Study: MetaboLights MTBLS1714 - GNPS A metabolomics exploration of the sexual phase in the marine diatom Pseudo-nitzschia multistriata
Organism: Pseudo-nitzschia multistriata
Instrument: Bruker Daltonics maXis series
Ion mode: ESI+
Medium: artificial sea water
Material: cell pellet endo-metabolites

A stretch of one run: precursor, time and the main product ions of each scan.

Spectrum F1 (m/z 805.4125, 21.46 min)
(270.987 23)|(329.028 46)|(555.221 20)|(577.208 26)|(805.416 999)

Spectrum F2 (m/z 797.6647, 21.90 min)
(543.441 83)|(797.664 999)

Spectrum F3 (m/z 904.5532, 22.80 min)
(420.230 330)|(421.238 332)|(451.213 472)|(465.229 565)|(466.232 240)
(493.261 280)|(503.245 662)|(504.249 339)|(537.250 390)|(538.255 295)
(625.266 999)|(626.269 405)|(885.552 499)|(886.556 319)

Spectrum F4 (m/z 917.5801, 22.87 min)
(433.239 117)|(463.213 179)|(465.228 177)|(477.228 149)|(479.244 294)
(492.251 272)|(493.258 175)|(537.249 245)|(551.266 999)|(552.271 421)
(639.283 531)|(640.285 209)|(915.567 117)|(917.579 729)

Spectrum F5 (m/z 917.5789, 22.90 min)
(463.214 123)|(465.230 171)|(477.229 116)|(478.235 121)|(479.245 248)
(492.253 265)|(493.256 135)|(537.251 142)|(551.266 999)|(552.271 450)
(639.282 498)|(640.285 151)|(915.564 116)|(917.580 689)

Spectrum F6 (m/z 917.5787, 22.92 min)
(433.239 149)|(463.213 187)|(465.229 144)|(477.228 184)|(478.237 132)
(479.244 300)|(492.252 277)|(493.259 202)|(537.250 208)|(551.267 999)
(552.270 392)|(639.282 488)|(640.286 192)|(917.580 659)

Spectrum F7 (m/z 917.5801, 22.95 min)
(433.239 122)|(463.213 144)|(465.229 154)|(477.229 124)|(479.244 279)
(492.252 275)|(493.258 173)|(537.250 216)|(551.266 999)|(552.270 428)
(553.274 129)|(639.281 464)|(640.284 183)|(917.579 722)

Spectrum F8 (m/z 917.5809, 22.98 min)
(433.240 150)|(463.213 147)|(465.228 134)|(477.230 141)|(478.235 122)
(479.244 252)|(492.252 249)|(493.258 180)|(537.250 182)|(551.266 999)
(552.270 430)|(639.282 460)|(640.284 171)|(917.579 700)

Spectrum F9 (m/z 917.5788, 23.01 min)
(433.239 123)|(463.213 172)|(465.229 148)|(477.229 126)|(478.235 121)
(479.244 278)|(492.252 238)|(493.259 126)|(537.249 203)|(551.266 999)
(552.270 465)|(639.282 516)|(640.285 185)|(917.580 804)

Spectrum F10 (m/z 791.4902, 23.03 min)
(723.502 999)|(724.506 435)|(725.509 116)|(726.509 32)

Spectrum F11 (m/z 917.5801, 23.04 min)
(433.239 124)|(463.213 153)|(465.228 137)|(477.229 113)|(479.244 292)
(491.244 113)|(492.252 223)|(493.258 184)|(537.249 217)|(551.266 999)
(552.270 442)|(639.282 495)|(640.285 185)|(917.579 774)

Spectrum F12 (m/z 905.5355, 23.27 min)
(90.977 159)|(226.952 124)|(430.915 125)|(459.217 178)|(479.164 212)
(480.170 134)|(493.180 220)|(494.187 244)|(495.192 191)|(567.215 225)
(627.237 999)|(628.240 357)|(629.236 370)|(905.536 245)

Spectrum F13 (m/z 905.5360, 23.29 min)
(90.976 110)|(226.951 113)|(362.927 109)|(430.915 104)|(459.219 123)
(479.164 148)|(493.179 190)|(494.187 249)|(495.191 145)|(567.216 155)
(627.237 999)|(628.240 359)|(629.235 332)|(905.534 248)

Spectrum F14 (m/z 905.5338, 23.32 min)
(90.977 102)|(226.952 104)|(362.928 107)|(459.218 150)|(479.163 147)
(493.180 132)|(494.186 188)|(495.192 141)|(567.216 224)|(626.230 106)
(627.237 999)|(628.240 396)|(629.235 359)|(905.534 237)

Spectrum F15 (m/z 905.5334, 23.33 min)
(90.977 97)|(362.927 100)|(430.914 119)|(459.217 146)|(479.163 177)
(480.169 112)|(493.178 152)|(494.185 226)|(495.190 152)|(567.215 191)
(627.237 999)|(628.240 360)|(629.234 317)|(905.534 214)

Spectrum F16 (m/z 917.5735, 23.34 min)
(433.238 121)|(463.213 165)|(477.229 143)|(479.244 275)|(491.245 138)
(492.251 258)|(493.257 176)|(519.239 124)|(537.249 191)|(551.266 999)
(552.269 466)|(639.281 455)|(640.284 190)|(917.578 707)

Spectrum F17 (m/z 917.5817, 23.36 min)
(433.238 153)|(463.213 149)|(464.219 116)|(477.228 116)|(478.235 120)
(479.244 267)|(492.251 230)|(493.258 148)|(537.250 197)|(551.265 999)
(552.270 481)|(639.282 461)|(640.285 230)|(917.579 815)

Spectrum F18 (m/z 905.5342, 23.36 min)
(90.977 116)|(430.915 118)|(459.219 161)|(479.164 191)|(493.181 213)
(494.186 213)|(495.189 138)|(567.216 199)|(626.230 112)|(627.237 999)
(628.240 422)|(629.237 309)|(630.238 101)|(905.536 198)

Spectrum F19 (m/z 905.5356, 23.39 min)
(459.217 135)|(460.223 94)|(479.162 203)|(480.168 108)|(493.179 159)
(494.186 239)|(495.190 145)|(567.216 194)|(626.228 122)|(627.237 999)
(628.239 399)|(629.235 331)|(630.238 119)|(905.534 184)

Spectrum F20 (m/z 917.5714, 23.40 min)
(433.238 116)|(463.212 165)|(465.228 102)|(477.228 127)|(478.233 98)
(479.244 239)|(492.251 264)|(493.258 161)|(537.249 182)|(551.265 999)
(552.268 413)|(639.281 467)|(640.284 158)|(917.579 723)

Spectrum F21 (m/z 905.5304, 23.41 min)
(459.218 188)|(479.163 209)|(480.169 121)|(493.179 205)|(494.186 227)
(495.189 128)|(567.215 212)|(568.219 111)|(626.229 106)|(627.237 999)
(628.240 407)|(629.235 356)|(630.238 97)|(905.533 205)

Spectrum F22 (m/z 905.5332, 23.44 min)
(459.217 118)|(479.163 140)|(480.167 81)|(493.178 185)|(494.186 196)
(495.191 113)|(496.187 82)|(567.215 202)|(626.229 112)|(627.237 999)
(628.239 412)|(629.235 338)|(630.238 92)|(905.535 180)

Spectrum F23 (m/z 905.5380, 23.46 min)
(459.219 168)|(460.224 82)|(479.164 160)|(480.169 104)|(493.179 165)
(494.187 226)|(495.192 146)|(567.216 188)|(626.230 124)|(627.237 999)
(628.241 396)|(629.237 353)|(630.238 101)|(905.535 181)

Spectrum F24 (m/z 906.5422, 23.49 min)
(459.218 122)|(479.164 153)|(480.168 83)|(493.180 167)|(494.186 187)
(495.191 130)|(496.186 85)|(567.217 172)|(626.230 110)|(627.237 999)
(628.239 397)|(629.235 391)|(630.237 135)|(906.537 139)

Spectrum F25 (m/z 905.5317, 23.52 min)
(459.218 130)|(479.163 190)|(480.168 85)|(493.178 153)|(494.185 205)
(495.192 168)|(496.186 77)|(567.215 186)|(626.228 95)|(627.236 999)
(628.240 390)|(629.234 327)|(630.237 81)|(905.533 167)

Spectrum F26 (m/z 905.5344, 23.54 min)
(459.218 143)|(460.223 97)|(479.163 207)|(480.168 92)|(493.180 211)
(494.185 232)|(495.191 167)|(567.216 215)|(626.229 100)|(627.237 999)
(628.240 386)|(629.235 320)|(630.238 85)|(905.535 195)

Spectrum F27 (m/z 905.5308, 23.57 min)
(459.219 125)|(479.163 165)|(480.168 90)|(481.173 85)|(493.179 176)
(494.186 228)|(495.192 133)|(567.216 169)|(626.229 95)|(627.237 999)
(628.240 376)|(629.235 357)|(630.239 92)|(905.536 189)

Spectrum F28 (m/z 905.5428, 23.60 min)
(459.218 170)|(479.163 234)|(480.170 104)|(493.179 224)|(494.186 268)
(495.191 173)|(539.184 93)|(567.216 224)|(626.229 105)|(627.237 999)
(628.240 405)|(629.236 352)|(630.237 87)|(905.534 205)

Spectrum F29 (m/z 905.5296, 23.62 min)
(459.218 146)|(479.164 170)|(480.167 84)|(493.180 148)|(494.186 223)
(495.190 153)|(539.185 69)|(567.216 174)|(626.229 94)|(627.237 999)
(628.240 378)|(629.235 375)|(630.238 78)|(905.534 190)

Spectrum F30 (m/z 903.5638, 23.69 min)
(459.218 104)|(460.224 57)|(479.164 195)|(480.169 66)|(493.180 198)
(494.187 184)|(495.195 127)|(567.216 227)|(568.219 60)|(626.229 102)
(627.237 999)|(628.240 332)|(629.236 172)|(903.564 58)

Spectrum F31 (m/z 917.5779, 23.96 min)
(487.213 108)|(501.192 100)|(503.207 147)|(621.271 999)|(622.275 412)
(623.277 89)|(625.223 106)|(638.271 97)|(639.281 422)|(640.285 155)
(899.568 421)|(900.572 296)|(901.575 96)|(917.579 374)

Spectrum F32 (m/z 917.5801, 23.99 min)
(500.221 95)|(501.192 144)|(501.227 98)|(503.208 158)|(519.239 112)
(621.271 999)|(622.274 350)|(625.222 131)|(639.282 409)|(640.287 170)
(899.569 509)|(900.573 313)|(901.578 118)|(917.580 466)

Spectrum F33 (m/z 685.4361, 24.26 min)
(685.435 999)

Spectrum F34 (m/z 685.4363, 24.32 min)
(685.437 999)

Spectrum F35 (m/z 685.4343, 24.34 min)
(685.435 999)

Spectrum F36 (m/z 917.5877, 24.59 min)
(472.226 114)|(491.207 133)|(492.212 122)|(501.193 142)|(503.207 153)
(518.231 145)|(621.271 456)|(622.273 197)|(639.281 336)|(640.285 145)
(849.695 173)|(899.569 368)|(900.570 222)|(917.578 999)

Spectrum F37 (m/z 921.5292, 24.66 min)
(522.182 94)|(523.185 82)|(537.204 194)|(622.276 83)|(623.277 85)
(625.221 999)|(626.224 418)|(627.219 330)|(628.221 82)|(643.231 407)
(644.235 144)|(645.228 128)|(903.517 134)|(919.588 133)

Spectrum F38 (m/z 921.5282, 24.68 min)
(522.183 60)|(537.205 84)|(625.221 999)|(626.224 348)|(627.220 346)
(628.220 92)|(642.224 62)|(643.231 307)|(644.233 130)|(645.228 127)
(903.516 160)|(904.523 87)|(919.581 66)|(921.527 61)

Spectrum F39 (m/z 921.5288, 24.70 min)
(493.180 135)|(507.159 77)|(522.183 100)|(523.186 82)|(537.205 214)
(625.222 999)|(626.224 383)|(627.221 385)|(628.220 99)|(643.232 387)
(644.233 138)|(645.230 137)|(903.516 159)|(904.520 105)

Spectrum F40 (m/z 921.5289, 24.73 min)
(509.172 66)|(522.181 58)|(537.204 129)|(625.221 999)|(626.224 395)
(627.220 316)|(628.222 98)|(643.231 401)|(644.235 179)|(645.228 114)
(903.518 187)|(904.521 100)|(905.520 97)|(919.584 62)

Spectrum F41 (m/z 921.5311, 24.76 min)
(522.180 94)|(523.188 65)|(537.206 144)|(625.221 999)|(626.224 431)
(627.220 380)|(628.221 100)|(642.221 71)|(643.231 377)|(644.233 180)
(645.230 127)|(903.517 180)|(904.522 97)|(905.516 74)

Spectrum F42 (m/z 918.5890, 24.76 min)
(487.213 101)|(537.206 135)|(621.271 378)|(622.274 168)|(625.221 999)
(626.224 220)|(639.279 241)|(643.231 370)|(644.234 97)|(849.693 133)
(899.569 189)|(900.574 175)|(903.519 171)|(918.582 290)

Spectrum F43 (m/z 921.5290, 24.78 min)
(464.178 71)|(522.180 76)|(537.205 159)|(625.222 999)|(626.224 360)
(627.220 388)|(628.222 126)|(643.232 353)|(644.233 160)|(645.230 117)
(903.519 157)|(904.522 110)|(905.521 72)|(921.531 70)

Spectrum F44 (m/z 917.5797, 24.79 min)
(458.210 162)|(485.197 171)|(537.205 165)|(621.271 622)|(622.273 259)
(625.222 999)|(639.281 431)|(640.283 177)|(643.230 359)|(849.693 309)
(899.567 416)|(900.572 261)|(903.517 167)|(917.578 671)

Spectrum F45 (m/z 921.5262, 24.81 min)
(522.180 67)|(537.204 113)|(625.220 999)|(626.223 419)|(627.219 382)
(628.221 95)|(642.222 81)|(643.230 424)|(644.233 160)|(645.229 153)
(903.518 127)|(904.521 94)|(905.516 86)|(921.527 74)

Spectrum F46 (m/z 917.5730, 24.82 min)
(487.211 187)|(537.205 170)|(621.270 559)|(622.274 205)|(625.221 999)
(639.280 428)|(640.285 155)|(643.231 358)|(849.692 298)|(850.698 152)
(899.567 338)|(900.570 240)|(903.519 209)|(917.578 749)

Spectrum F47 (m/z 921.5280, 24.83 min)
(537.204 145)|(538.208 61)|(625.221 999)|(626.224 413)|(627.220 352)
(628.222 123)|(642.224 68)|(643.232 337)|(644.233 163)|(645.230 121)
(903.519 162)|(904.522 97)|(905.520 78)|(921.531 68)

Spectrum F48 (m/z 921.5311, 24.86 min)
(522.180 74)|(537.205 115)|(625.221 999)|(626.225 408)|(627.219 357)
(628.222 108)|(642.222 68)|(643.231 366)|(644.233 150)|(645.229 136)
(903.518 171)|(904.520 99)|(905.519 72)|(921.530 74)

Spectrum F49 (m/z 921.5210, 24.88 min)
(507.157 68)|(522.181 81)|(523.187 67)|(537.205 192)|(625.221 999)
(626.224 398)|(627.220 340)|(628.221 95)|(643.231 376)|(644.234 147)
(645.230 121)|(903.518 152)|(904.522 106)|(905.518 68)

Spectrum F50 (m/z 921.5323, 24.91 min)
(483.217 75)|(522.181 73)|(537.204 160)|(538.208 67)|(625.221 999)
(626.225 357)|(627.220 330)|(628.222 106)|(643.231 361)|(644.233 136)
(645.230 119)|(903.519 167)|(904.523 74)|(921.527 69)

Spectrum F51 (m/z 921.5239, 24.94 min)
(493.178 66)|(522.180 90)|(537.205 173)|(625.221 999)|(626.224 412)
(627.219 410)|(628.221 105)|(643.231 383)|(644.233 141)|(645.231 133)
(903.518 177)|(904.521 105)|(905.518 68)|(921.528 72)

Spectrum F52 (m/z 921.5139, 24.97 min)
(509.173 75)|(522.181 89)|(523.186 67)|(537.204 187)|(625.221 999)
(626.224 377)|(627.219 325)|(628.222 96)|(643.231 363)|(644.233 145)
(645.230 128)|(903.518 170)|(904.520 90)|(905.516 102)

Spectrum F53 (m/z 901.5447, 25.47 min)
(447.217 122)|(461.195 135)|(475.212 592)|(476.217 434)|(503.242 348)
(521.254 172)|(531.238 123)|(563.262 162)|(591.259 999)|(592.260 333)
(622.276 136)|(623.285 554)|(624.289 184)|(869.556 229)

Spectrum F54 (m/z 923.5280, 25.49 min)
(507.159 82)|(522.180 92)|(523.188 89)|(537.205 218)|(538.208 100)
(625.220 211)|(626.220 99)|(627.217 140)|(643.230 999)|(644.232 439)
(645.230 513)|(646.228 141)|(921.528 396)|(923.529 219)

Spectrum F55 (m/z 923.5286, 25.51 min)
(509.171 105)|(522.182 111)|(523.188 111)|(537.204 195)|(625.220 283)
(626.224 154)|(627.219 109)|(642.223 135)|(643.230 999)|(644.234 413)
(645.229 477)|(646.233 148)|(921.528 353)|(923.531 259)

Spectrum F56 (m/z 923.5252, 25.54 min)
(495.157 102)|(522.180 121)|(537.205 249)|(538.206 94)|(625.220 239)
(626.222 112)|(627.217 98)|(642.221 150)|(643.230 999)|(644.232 447)
(645.229 513)|(646.231 190)|(921.528 448)|(923.528 227)

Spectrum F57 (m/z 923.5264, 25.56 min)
(522.180 140)|(537.204 218)|(538.207 126)|(539.201 106)|(625.219 226)
(626.221 114)|(627.219 131)|(642.219 107)|(643.230 999)|(644.233 465)
(645.228 459)|(646.231 187)|(921.527 334)|(923.526 231)

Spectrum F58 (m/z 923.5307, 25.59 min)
(522.181 116)|(523.186 155)|(537.205 241)|(538.206 94)|(625.220 254)
(626.223 112)|(627.218 115)|(642.224 125)|(643.231 999)|(644.234 467)
(645.230 412)|(646.231 157)|(921.528 419)|(923.527 242)

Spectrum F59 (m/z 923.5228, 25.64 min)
(522.179 90)|(523.188 91)|(537.205 168)|(538.208 112)|(539.202 100)
(625.220 267)|(626.223 109)|(642.224 120)|(643.231 999)|(644.233 455)
(645.229 397)|(646.233 134)|(921.528 337)|(923.529 245)

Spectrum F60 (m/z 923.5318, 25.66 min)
(495.159 104)|(523.188 141)|(537.205 210)|(539.203 106)|(625.220 298)
(626.224 108)|(627.219 139)|(642.222 121)|(643.230 999)|(644.232 443)
(645.229 439)|(646.232 169)|(921.527 376)|(923.527 216)
